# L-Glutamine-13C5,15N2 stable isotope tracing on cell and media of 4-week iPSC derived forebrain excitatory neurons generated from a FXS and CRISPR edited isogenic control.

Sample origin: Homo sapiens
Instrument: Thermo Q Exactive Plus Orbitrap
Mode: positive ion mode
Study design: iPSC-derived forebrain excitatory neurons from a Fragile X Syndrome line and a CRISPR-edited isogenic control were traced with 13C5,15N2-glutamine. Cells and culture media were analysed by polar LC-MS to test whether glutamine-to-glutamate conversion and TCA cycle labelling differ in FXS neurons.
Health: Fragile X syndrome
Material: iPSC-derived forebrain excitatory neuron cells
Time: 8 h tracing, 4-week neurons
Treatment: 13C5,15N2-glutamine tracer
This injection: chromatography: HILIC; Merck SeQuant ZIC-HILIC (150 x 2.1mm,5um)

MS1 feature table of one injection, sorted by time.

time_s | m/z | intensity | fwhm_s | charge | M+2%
896 | 195.974 | 7.7e4 | 112 | - | -
896 | 88.073 | 6.1e4 | 52 | - | -
896 | 263.146 | 4.3e4 | 12 | - | -
896 | 204.087 | 4.1e4 | 13 | - | -
897 | 313.176 | 6.1e4 | 6 | - | -
897 | 121.076 | 4.0e4 | 10 | - | -
897 | 142.098 | 4.0e4 | 9 | - | -
899 | 272.185 | 5.6e4 | 64 | - | -
899 | 217.191 | 4.8e4 | 28 | - | -
899 | 182.092 | 4.2e4 | 16 | - | -
899 | 172.146 | 4.0e4 | 26 | - | -
899 | 261.946 | 4.0e4 | 7 | - | -
899 | 139.098 | 4.0e4 | 23 | - | -
899 | 185.128 | 3.7e4 | 22 | - | -
900 | 191.179 | 6.1e4 | 83 | - | -
900 | 122.970 | 4.1e4 | 35 | - | -
900 | 235.180 | 4.0e4 | 23 | - | -
902 | 164.070 | 3.8e4 | 16 | - | -
903 | 241.180 | 4.5e4 | 16 | - | -
903 | 316.140 | 4.3e4 | 9 | - | -
903 | 180.087 | 4.2e4 | 17 | - | -
903 | 183.102 | 3.3e4 | 20 | - | -
904 | 151.035 | 6.9e4 | 190 | - | -
904 | 209.190 | 5.4e4 | 12 | - | -
904 | 119.040 | 5.2e4 | 46 | - | -
904 | 126.078 | 4.9e4 | 10 | - | -
904 | 184.920 | 4.2e4 | 38 | - | -
904 | 269.169 | 4.1e4 | 12 | - | -
904 | 150.077 | 3.5e4 | 7 | - | -
906 | 140.021 | 4.3e4 | 20 | - | -
907 | 174.149 | 4.9e4 | 45 | - | -
907 | 122.060 | 4.3e4 | 12 | - | -
907 | 97.065 | 4.0e4 | 26 | - | -
907 | 201.123 | 3.7e4 | 10 | - | -
907 | 220.169 | 3.5e4 | 23 | - | -
909 | 212.128 | 4.8e4 | 58 | - | -
909 | 105.070 | 4.8e4 | 55 | - | -
909 | 96.958 | 4.1e4 | 13 | - | -
909 | 134.073 | 3.7e4 | 12 | - | -
910 | 452.880 | 8.0e4 | 89 | - | -
910 | 172.112 | 5.6e4 | 100 | - | -
910 | 192.102 | 5.3e4 | 25 | - | -
910 | 107.086 | 4.9e4 | 13 | - | -
910 | 180.138 | 4.7e4 | 13 | - | -
910 | 195.088 | 4.7e4 | 13 | - | -
910 | 206.190 | 4.1e4 | 32 | - | -
910 | 224.164 | 3.8e4 | 10 | - | -
910 | 196.126 | 3.6e4 | 19 | - | -
913 | 251.174 | 7.3e4 | 59 | - | -
913 | 132.150 | 4.6e4 | 35 | - | -
913 | 311.269 | 4.4e4 | 51 | - | -
913 | 209.165 | 3.9e4 | 28 | - | -
915 | 221.017 | 6.9e4 | 149 | - | -
915 | 133.101 | 5.6e4 | 55 | - | -
915 | 285.200 | 4.2e4 | 17 | - | -
916 | 164.093 | 5.4e4 | 22 | - | -
916 | 126.074 | 5.0e4 | 25 | - | -
916 | 212.105 | 4.8e4 | 14 | - | -
916 | 218.896 | 4.1e4 | 16 | - | -
918 | 170.081 | 5.7e4 | 129 | - | -
918 | 274.057 | 5.1e4 | 26 | - | -
918 | 291.640 | 4.8e4 | 7 | - | -
918 | 84.064 | 4.8e4 | 64 | - | -
919 | 160.965 | 4.7e4 | 17 | - | -
919 | 244.191 | 4.6e4 | 20 | - | -
919 | 232.169 | 3.9e4 | 28 | - | -
919 | 120.102 | 3.7e4 | 12 | - | -
920 | 168.069 | 2.4e5 | 6 | - | -
920 | 162.112 | 5.5e4 | 41 | - | -
920 | 254.175 | 4.4e4 | 42 | - | -
920 | 140.021 | 4.1e4 | 13 | - | -
922 | 429.278 | 5.6e4 | 87 | - | -
922 | 195.138 | 4.9e4 | 51 | - | -
923 | 149.096 | 5.4e4 | 23 | - | -
923 | 198.001 | 5.1e4 | 62 | - | -
925 | 202.918 | 7.9e4 | 157 | - | -
925 | 105.034 | 6.4e4 | 94 | - | -
925 | 157.989 | 5.9e4 | 90 | - | -
925 | 135.117 | 4.9e4 | 25 | - | -
925 | 150.103 | 4.7e4 | 20 | - | -
925 | 203.184 | 4.5e4 | 32 | - | -
925 | 378.900 | 4.1e4 | 14 | - | -
925 | 173.117 | 4.1e4 | 41 | - | -
926 | 142.142 | 4.0e4 | 20 | - | -
928 | 136.112 | 5.2e4 | 23 | - | -
928 | 359.922 | 4.7e4 | 10 | - | -
928 | 139.098 | 4.6e4 | 29 | - | -
928 | 135.080 | 4.5e4 | 62 | - | -
928 | 107.086 | 4.4e4 | 12 | - | -
928 | 311.269 | 4.3e4 | 12 | - | -
929 | 170.092 | 4.6e4 | 12 | - | -
929 | 209.154 | 4.5e4 | 48 | - | -
931 | 147.078 | 6.6e4 | 62 | - | -
931 | 400.244 | 5.6e4 | 43 | - | -
931 | 168.077 | 5.3e4 | 65 | - | -
931 | 198.149 | 4.3e4 | 25 | - | -
931 | 130.106 | 4.3e4 | 20 | - | -
932 | 88.073 | 6.1e4 | 23 | - | -
932 | 280.983 | 6.0e4 | 120 | - | -
932 | 178.097 | 4.4e4 | 19 | - | -
932 | 110.097 | 4.3e4 | 36 | - | -
932 | 256.983 | 4.0e4 | 19 | - | -
932 | 126.103 | 3.5e4 | 16 | - | -
932 | 184.108 | 3.4e4 | 16 | - | -
932 | 214.180 | 3.3e4 | 9 | - | -
933 | 197.017 | 9.2e4 | 110 | - | -
933 | 351.937 | 6.2e4 | 104 | - | -
933 | 188.092 | 5.2e4 | 29 | - | -
933 | 79.042 | 4.8e4 | 7 | - | -
933 | 180.087 | 4.6e4 | 12 | - | -
933 | 159.157 | 4.0e4 | 14 | - | -
935 | 103.131 | 6.6e4 | 48 | - | -
935 | 108.056 | 5.3e4 | 38 | - | -
935 | 227.164 | 4.6e4 | 12 | - | -
935 | 353.207 | 4.4e4 | 23 | - | -
935 | 180.138 | 4.3e4 | 46 | - | -
935 | 232.169 | 4.3e4 | 14 | - | -
935 | 257.152 | 3.8e4 | 9 | - | -
936 | 238.180 | 5.8e4 | 113 | - | -
936 | 212.106 | 5.5e4 | 43 | - | -
936 | 274.994 | 4.6e4 | 23 | - | -
936 | 128.090 | 4.5e4 | 61 | - | -
936 | 96.056 | 4.1e4 | 20 | - | -
938 | 374.903 | 1.4e5 | 133 | - | -
938 | 438.841 | 5.7e4 | 55 | - | -
938 | 237.196 | 5.2e4 | 54 | - | -
938 | 285.200 | 4.4e4 | 33 | - | -
938 | 134.060 | 3.7e4 | 10 | - | -
938 | 183.149 | 3.5e4 | 22 | - | -
939 | 96.081 | 9.9e5 | 28 | - | -
939 | 375.937 | 8.1e4 | 141 | - | -
939 | 189.123 | 6.3e4 | 112 | - | -
939 | 192.102 | 4.7e4 | 25 | - | -
939 | 142.098 | 4.5e4 | 29 | - | -
939 | 198.128 | 4.5e4 | 20 | - | -
939 | 235.180 | 4.3e4 | 7 | - | -
939 | 211.108 | 3.8e4 | 10 | - | -
941 | 135.117 | 5.3e4 | 23 | - | -
941 | 241.216 | 4.9e4 | 13 | - | -
941 | 179.118 | 4.7e4 | 29 | - | -
942 | 172.112 | 6.5e4 | 39 | - | -
942 | 219.983 | 6.0e4 | 25 | - | -
942 | 226.180 | 5.1e4 | 64 | - | -
944 | 179.092 | 5.1e4 | 20 | - | -
944 | 129.074 | 5.0e4 | 20 | - | -
944 | 204.087 | 4.9e4 | 12 | - | -
944 | 200.201 | 4.7e4 | 28 | - | -
944 | 84.064 | 4.5e4 | 16 | - | -
944 | 218.895 | 4.5e4 | 28 | - | -
944 | 175.108 | 4.1e4 | 17 | - | -
945 | 116.082 | 4.7e4 | 17 | - | -
946 | 297.960 | 1.2e5 | 81 | - | -
946 | 185.129 | 4.5e4 | 26 | - | -
946 | 273.960 | 4.4e4 | 36 | - | -
948 | 159.169 | 4.4e4 | 19 | - | -
948 | 209.190 | 4.2e4 | 33 | - | -
948 | 107.086 | 3.9e4 | 26 | - | -
949 | 194.154 | 5.0e4 | 51 | - | -
949 | 360.864 | 3.9e4 | 13 | - | -
951 | 398.265 | 6.8e4 | 36 | - | -
951 | 113.060 | 5.8e4 | 41 | - | -
951 | 284.927 | 5.7e4 | 29 | - | -
951 | 217.191 | 4.3e4 | 36 | - | -
952 | 196.126 | 6.0e4 | 45 | - | -
952 | 313.176 | 5.4e4 | 62 | - | -
952 | 206.190 | 4.6e4 | 15 | - | -
952 | 121.076 | 3.9e4 | 36 | - | -
952 | 210.149 | 3.3e4 | 12 | - | -
954 | 178.035 | 6.1e4 | 106 | - | -
954 | 218.955 | 5.5e4 | 30 | - | -
954 | 132.150 | 4.5e4 | 20 | - | -
954 | 126.078 | 4.3e4 | 20 | - | -
954 | 213.094 | 4.2e4 | 48 | - | -
954 | 225.196 | 3.9e4 | 17 | - | -
954 | 112.059 | 3.7e4 | 35 | - | -
955 | 145.986 | 5.5e4 | 12 | - | -
955 | 195.088 | 5.3e4 | 67 | - | -
955 | 129.068 | 4.9e4 | 45 | - | -
955 | 173.117 | 4.3e4 | 22 | - | -
957 | 168.069 | 1.6e5 | 6 | - | -
957 | 296.926 | 1.1e5 | 52 | - | -
957 | 209.165 | 6.2e4 | 26 | - | -
957 | 192.138 | 5.8e4 | 29 | - | -
957 | 211.097 | 5.7e4 | 30 | - | -
957 | 241.180 | 5.2e4 | 48 | - | -
957 | 228.123 | 5.0e4 | 22 | - | -
958 | 120.972 | 2.4e5 | 183 | - | -
958 | 297.242 | 3.7e4 | 35 | - | -
960 | 186.944 | 4.5e5 | 178 | - | -
960 | 127.058 | 4.3e4 | 39 | - | -
960 | 400.856 | 4.1e4 | 27 | - | -
961 | 122.060 | 3.9e4 | 13 | - | -
961 | 266.080 | 3.8e4 | 10 | - | -
962 | 286.958 | 6.6e4 | 72 | - | -
962 | 212.033 | 4.3e4 | 20 | - | -
964 | 254.175 | 4.5e4 | 46 | - | -
964 | 158.093 | 4.3e4 | 20 | - | -
968 | 178.035 | 5.0e4 | 6 | - | -
968 | 181.122 | 5.0e4 | 46 | - | -
968 | 228.934 | 4.1e4 | 13 | - | -
970 | 74.061 | 9.7e5 | 22 | - | -
970 | 187.945 | 7.4e4 | 58 | - | -
970 | 121.101 | 4.6e4 | 49 | - | -
970 | 232.118 | 4.6e4 | 14 | - | -
970 | 211.108 | 4.1e4 | 12 | - | -
970 | 139.075 | 4.0e4 | 13 | - | -
971 | 83.061 | 8.2e5 | 112 | - | -
971 | 127.087 | 8.2e5 | 12 | - | -
971 | 202.922 | 2.0e5 | 83 | - | -
971 | 142.098 | 5.3e4 | 12 | - | -
971 | 175.108 | 5.0e4 | 10 | - | -
971 | 98.080 | 4.3e4 | 10 | - | -
971 | 136.112 | 3.8e4 | 9 | - | -
973 | 133.086 | 5.8e4 | 41 | - | -
973 | 212.164 | 5.7e4 | 148 | - | -
973 | 180.087 | 5.5e4 | 16 | - | -
973 | 133.101 | 5.0e4 | 45 | - | -
973 | 200.165 | 4.7e4 | 29 | - | -
973 | 201.123 | 4.0e4 | 9 | - | -
973 | 185.128 | 3.9e4 | 13 | - | -
973 | 398.264 | 3.7e4 | 7 | - | -
973 | 126.078 | 3.4e4 | 10 | - | -
974 | 178.097 | 5.6e4 | 38 | - | -
974 | 239.106 | 4.5e4 | 7 | - | -
974 | 105.045 | 4.2e4 | 35 | - | -
974 | 157.988 | 4.1e4 | 14 | - | -
974 | 184.108 | 4.1e4 | 10 | - | -
975 | 141.077 | 3.9e4 | 12 | - | -
977 | 150.066 | 5.2e4 | 20 | - | -
977 | 126.103 | 5.0e4 | 19 | - | -
977 | 211.096 | 4.1e4 | 13 | - | -
977 | 227.937 | 3.9e4 | 10 | - | -
977 | 232.170 | 3.9e4 | 14 | - | -
978 | 218.949 | 8.3e4 | 43 | - | -
978 | 266.929 | 5.4e4 | 10 | - | -
978 | 192.102 | 4.8e4 | 30 | - | -
980 | 188.942 | 6.8e4 | 51 | - | -
980 | 188.092 | 3.8e4 | 6 | - | -
980 | 241.216 | 3.7e4 | 6 | - | -
981 | 144.927 | 5.5e5 | 171 | - | -
981 | 146.926 | 5.4e4 | 27 | - | -
983 | 396.848 | 6.7e4 | 12 | - | -
